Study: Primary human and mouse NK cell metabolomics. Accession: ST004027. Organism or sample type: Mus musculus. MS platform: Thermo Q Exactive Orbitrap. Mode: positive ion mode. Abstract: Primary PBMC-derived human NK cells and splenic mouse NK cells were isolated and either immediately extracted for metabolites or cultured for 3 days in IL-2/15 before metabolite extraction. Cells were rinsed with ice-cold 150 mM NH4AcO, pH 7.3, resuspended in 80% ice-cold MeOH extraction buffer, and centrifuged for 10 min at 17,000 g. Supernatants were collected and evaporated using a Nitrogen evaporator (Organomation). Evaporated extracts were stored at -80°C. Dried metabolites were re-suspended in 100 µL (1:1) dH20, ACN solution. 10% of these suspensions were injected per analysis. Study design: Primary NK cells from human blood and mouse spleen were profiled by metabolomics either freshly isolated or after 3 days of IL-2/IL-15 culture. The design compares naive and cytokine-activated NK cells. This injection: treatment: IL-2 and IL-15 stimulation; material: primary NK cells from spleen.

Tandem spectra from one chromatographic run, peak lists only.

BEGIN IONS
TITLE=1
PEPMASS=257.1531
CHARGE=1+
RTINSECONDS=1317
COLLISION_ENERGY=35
90.0923 31
123.0115 20
212.0955 999
END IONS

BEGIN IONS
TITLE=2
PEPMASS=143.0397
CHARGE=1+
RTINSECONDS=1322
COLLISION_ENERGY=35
60.9875 46
72.0817 29
78.9977 73
91.1295 23
97.0082 178
100.1128 38
102.0136 130
120.0240 999
END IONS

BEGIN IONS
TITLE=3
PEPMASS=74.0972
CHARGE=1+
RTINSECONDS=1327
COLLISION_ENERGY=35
74.0609 27
74.0972 999
END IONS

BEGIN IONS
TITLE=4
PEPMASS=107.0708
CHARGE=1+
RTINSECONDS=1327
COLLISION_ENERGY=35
50.9956 536
63.0679 636
64.9750 547
71.0744 584
91.0553 999
END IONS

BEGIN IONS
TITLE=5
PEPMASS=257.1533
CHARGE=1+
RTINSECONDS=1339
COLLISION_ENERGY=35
115.0649 26
160.8328 28
194.1172 31
212.0956 999
END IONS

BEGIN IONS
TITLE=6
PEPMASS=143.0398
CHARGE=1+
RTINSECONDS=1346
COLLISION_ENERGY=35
60.9874 39
72.0816 25
78.9980 77
97.0082 222
100.1130 53
102.0136 189
120.0241 999
143.0395 42
END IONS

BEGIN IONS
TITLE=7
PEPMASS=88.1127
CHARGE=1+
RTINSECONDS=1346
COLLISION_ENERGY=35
70.0658 999
72.5696 107
88.1129 551
END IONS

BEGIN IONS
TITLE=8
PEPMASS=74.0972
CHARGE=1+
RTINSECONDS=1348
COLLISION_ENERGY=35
72.0699 6
74.0972 999
END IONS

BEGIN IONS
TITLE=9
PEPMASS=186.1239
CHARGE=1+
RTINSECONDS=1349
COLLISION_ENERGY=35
107.0861 51
123.1174 49
128.0708 33
140.1186 75
186.1242 999
END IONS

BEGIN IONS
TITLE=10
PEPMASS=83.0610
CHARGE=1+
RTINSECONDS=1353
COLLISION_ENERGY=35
59.6503 107
60.9027 107
62.2363 125
64.5753 121
83.0611 999
END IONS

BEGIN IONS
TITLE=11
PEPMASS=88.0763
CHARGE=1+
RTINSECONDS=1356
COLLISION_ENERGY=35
70.0660 260
88.0764 999
END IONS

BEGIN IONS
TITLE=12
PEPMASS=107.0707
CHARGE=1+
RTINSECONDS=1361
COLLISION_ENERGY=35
54.1915 368
55.6869 507
68.7619 490
82.1256 479
91.0548 999
91.1325 826
98.7382 447
END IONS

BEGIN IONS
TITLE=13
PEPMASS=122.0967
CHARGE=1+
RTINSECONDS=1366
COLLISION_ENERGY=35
79.0550 7
122.0969 999
END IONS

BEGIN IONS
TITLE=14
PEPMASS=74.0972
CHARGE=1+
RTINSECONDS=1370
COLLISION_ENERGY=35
74.0608 50
74.0972 999
END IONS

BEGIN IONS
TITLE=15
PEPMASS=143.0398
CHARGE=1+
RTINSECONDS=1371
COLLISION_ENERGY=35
60.9874 46
72.0818 35
78.9980 77
97.0082 209
100.1130 59
102.0135 165
120.0240 999
143.0405 55
END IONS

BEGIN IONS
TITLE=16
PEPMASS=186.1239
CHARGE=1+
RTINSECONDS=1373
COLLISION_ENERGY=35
107.0864 61
109.0173 27
120.0249 33
140.1186 68
186.1242 999
END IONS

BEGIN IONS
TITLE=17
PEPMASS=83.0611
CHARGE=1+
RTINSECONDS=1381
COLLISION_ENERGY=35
52.7926 198
58.4041 191
64.9222 190
73.0112 191
83.0613 999
END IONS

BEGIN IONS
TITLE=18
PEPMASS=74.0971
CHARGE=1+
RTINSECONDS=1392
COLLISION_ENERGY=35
74.0609 11
74.0972 999
END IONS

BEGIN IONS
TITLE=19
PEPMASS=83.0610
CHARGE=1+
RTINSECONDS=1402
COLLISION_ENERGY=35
51.0412 10
56.0503 40
60.7537 11
83.0611 999
END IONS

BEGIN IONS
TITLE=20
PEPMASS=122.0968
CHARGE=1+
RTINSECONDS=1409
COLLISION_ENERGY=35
79.0550 7
122.0969 999
END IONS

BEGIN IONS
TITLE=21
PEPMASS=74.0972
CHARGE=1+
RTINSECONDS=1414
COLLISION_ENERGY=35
74.0609 49
74.0972 999
END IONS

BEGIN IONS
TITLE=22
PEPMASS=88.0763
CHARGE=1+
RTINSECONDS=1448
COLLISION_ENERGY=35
70.0659 284
88.0763 999
END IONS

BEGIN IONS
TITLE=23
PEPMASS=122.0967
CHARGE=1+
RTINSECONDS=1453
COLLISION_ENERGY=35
79.0550 6
122.0968 999
END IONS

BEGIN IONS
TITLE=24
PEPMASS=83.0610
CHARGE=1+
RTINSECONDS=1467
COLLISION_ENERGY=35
56.0507 37
65.5364 39
83.0611 999
END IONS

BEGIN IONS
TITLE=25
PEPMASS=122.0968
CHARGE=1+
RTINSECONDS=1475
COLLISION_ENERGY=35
79.0554 5
122.0968 999
END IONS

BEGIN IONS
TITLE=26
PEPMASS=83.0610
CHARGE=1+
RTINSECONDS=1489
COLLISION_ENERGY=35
56.0503 48
67.6333 32
71.6305 31
83.0611 999
END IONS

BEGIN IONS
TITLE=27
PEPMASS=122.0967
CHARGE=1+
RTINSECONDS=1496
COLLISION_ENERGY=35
79.0549 9
81.0706 5
122.0969 999
END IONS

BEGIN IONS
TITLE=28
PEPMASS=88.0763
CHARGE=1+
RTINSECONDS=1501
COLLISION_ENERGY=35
60.6232 12
61.2417 11
68.4373 11
70.0659 291
88.0764 999
END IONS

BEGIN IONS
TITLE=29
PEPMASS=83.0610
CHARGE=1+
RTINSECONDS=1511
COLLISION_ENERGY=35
56.0505 41
59.0634 31
69.3616 30
69.8114 35
83.0611 999
END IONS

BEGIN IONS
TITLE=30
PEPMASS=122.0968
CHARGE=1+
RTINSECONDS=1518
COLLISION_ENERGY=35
79.0550 5
122.0969 999
END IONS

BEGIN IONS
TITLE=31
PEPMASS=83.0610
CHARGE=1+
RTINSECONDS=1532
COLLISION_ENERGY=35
57.5608 38
57.6668 30
59.2313 29
60.8166 32
63.8708 31
79.9366 38
83.0611 999
END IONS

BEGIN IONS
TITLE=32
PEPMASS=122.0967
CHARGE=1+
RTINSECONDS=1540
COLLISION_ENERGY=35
79.0554 9
81.0708 5
122.0969 999
END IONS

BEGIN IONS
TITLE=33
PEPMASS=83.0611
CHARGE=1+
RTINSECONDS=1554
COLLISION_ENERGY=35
57.2245 28
83.0612 999
END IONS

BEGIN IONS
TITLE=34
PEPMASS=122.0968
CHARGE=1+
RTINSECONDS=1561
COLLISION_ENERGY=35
79.0550 8
122.0969 999
END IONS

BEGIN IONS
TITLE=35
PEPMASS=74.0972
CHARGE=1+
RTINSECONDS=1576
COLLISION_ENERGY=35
58.1219 13
74.0972 999
END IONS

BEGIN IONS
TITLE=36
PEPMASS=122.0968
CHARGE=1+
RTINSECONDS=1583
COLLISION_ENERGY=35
79.0550 7
122.0969 999
END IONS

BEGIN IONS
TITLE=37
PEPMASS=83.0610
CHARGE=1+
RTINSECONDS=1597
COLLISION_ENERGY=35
50.1394 41
68.7198 48
69.9236 43
73.9402 44
83.0611 999
END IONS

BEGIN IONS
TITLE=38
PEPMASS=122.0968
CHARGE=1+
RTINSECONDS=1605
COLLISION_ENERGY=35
79.0549 6
122.0968 999
END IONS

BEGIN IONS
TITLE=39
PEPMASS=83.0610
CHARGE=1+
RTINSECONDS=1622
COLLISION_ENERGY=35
54.1102 32
57.4774 36
58.8578 34
70.7218 33
77.5984 38
83.0611 999
END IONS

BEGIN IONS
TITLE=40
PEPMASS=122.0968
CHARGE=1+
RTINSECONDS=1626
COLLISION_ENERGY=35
79.0549 9
122.0969 999
END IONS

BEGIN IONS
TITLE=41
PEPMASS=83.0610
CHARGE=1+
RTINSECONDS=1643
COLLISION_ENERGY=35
57.5297 45
66.2495 58
67.4827 48
83.0611 999
END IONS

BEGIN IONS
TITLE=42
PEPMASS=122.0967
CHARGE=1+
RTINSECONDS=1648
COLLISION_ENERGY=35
79.0549 6
122.0969 999
END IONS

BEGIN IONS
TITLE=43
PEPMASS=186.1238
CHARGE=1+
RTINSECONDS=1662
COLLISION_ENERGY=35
68.0416 8
140.1180 60
162.8062 12
186.1241 999
END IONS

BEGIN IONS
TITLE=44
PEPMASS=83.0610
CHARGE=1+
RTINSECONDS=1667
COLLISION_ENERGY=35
55.7015 50
83.0611 999
END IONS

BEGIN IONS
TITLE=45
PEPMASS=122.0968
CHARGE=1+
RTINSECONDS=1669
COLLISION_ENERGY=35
79.0551 7
107.0735 5
122.0969 999
END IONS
